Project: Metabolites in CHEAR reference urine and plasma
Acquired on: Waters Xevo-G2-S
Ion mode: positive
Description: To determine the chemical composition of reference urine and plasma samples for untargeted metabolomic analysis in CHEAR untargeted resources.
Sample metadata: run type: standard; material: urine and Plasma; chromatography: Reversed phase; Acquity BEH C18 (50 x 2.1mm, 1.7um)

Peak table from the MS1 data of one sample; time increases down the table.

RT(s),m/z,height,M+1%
172,293.864,2.0e2,-
172,312.873,1.7e2,-
172,149.060,1.2e2,-
172,279.076,1.1e2,-
173,236.926,5.0e2,-
173,557.283,4.9e2,-
173,392.814,4.8e2,-
173,177.969,4.4e2,-
173,157.997,3.4e2,-
173,215.126,3.2e2,-
173,279.110,1.1e2,-
174,156.965,4.1e2,-
174,219.989,3.8e2,-
174,403.820,2.2e2,-
175,171.147,3.2e2,-
175,144.985,2.9e2,-
175,253.077,2.9e2,-
175,322.868,2.6e2,-
175,370.831,2.6e2,-
175,179.012,2.0e2,-
175,141.001,2.0e2,-
175,199.984,1.9e2,-
175,172.986,1.3e2,-
176,258.886,4.6e2,-
176,159.958,4.5e2,-
176,183.992,2.5e2,-
176,253.085,2.1e2,-
176,312.021,1.4e2,-
177,186.984,4.4e2,-
177,253.068,4.0e2,-
177,104.106,3.7e2,-
177,494.806,2.6e2,-
178,135.992,4.6e2,-
178,286.872,4.5e2,-
178,557.265,4.3e2,-
178,130.971,3.0e2,-
178,312.864,2.7e2,-
178,305.159,2.5e2,-
178,194.113,2.4e2,-
178,138.982,2.3e2,-
178,225.907,1.6e2,-
179,393.200,4.6e2,-
179,172.954,4.0e2,-
179,229.134,3.9e2,-
179,110.018,3.2e2,-
179,264.929,2.4e2,-
179,267.938,1.9e2,-
179,406.814,1.8e2,-
179,344.220,1.7e2,-
179,149.960,1.6e2,-
179,557.301,1.6e2,-
179,111.009,1.5e2,-
180,98.984,2.2e2,-
180,452.837,1.6e2,-
181,200.979,2.4e2,-
181,183.983,1.6e2,-
181,180.982,1.1e2,-
183,237.048,2.5e2,-
183,176.972,2.2e2,-
183,322.863,1.7e2,-
183,174.965,1.5e2,-
183,349.167,1.5e2,-
184,264.935,4.0e2,-
184,159.964,4.0e2,-
184,288.893,1.6e2,-
184,179.021,1.3e2,-
184,316.910,1.1e2,-
185,556.310,3.4e2,-
185,111.522,1.8e2,-
186,337.100,3.0e2,-
186,219.978,1.8e2,-
186,282.899,1.3e2,-
187,556.249,4.5e2,-
187,140.988,2.1e2,-
187,199.979,2.0e2,-
187,284.888,1.9e2,-
187,255.951,1.8e2,-
187,294.863,1.3e2,-
188,365.016,3.3e2,-
189,174.957,3.1e2,-
189,159.953,2.0e2,-
189,337.117,1.2e2,-
190,224.128,2.4e2,-
190,229.158,2.3e2,-
190,176.953,1.4e2,-
191,99.514,2.1e2,-
191,287.871,2.1e2,-
191,143.998,1.7e2,-
191,200.987,1.7e2,-
191,143.963,1.3e2,-
191,180.952,1.2e2,-
191,270.884,1.1e2,-
192,141.950,3.5e2,-
192,253.065,2.7e2,-
192,111.518,2.6e2,-
192,275.058,2.5e2,-
193,177.972,4.7e2,-
193,287.890,4.6e2,-
193,278.895,3.2e2,-
193,194.119,2.9e2,-
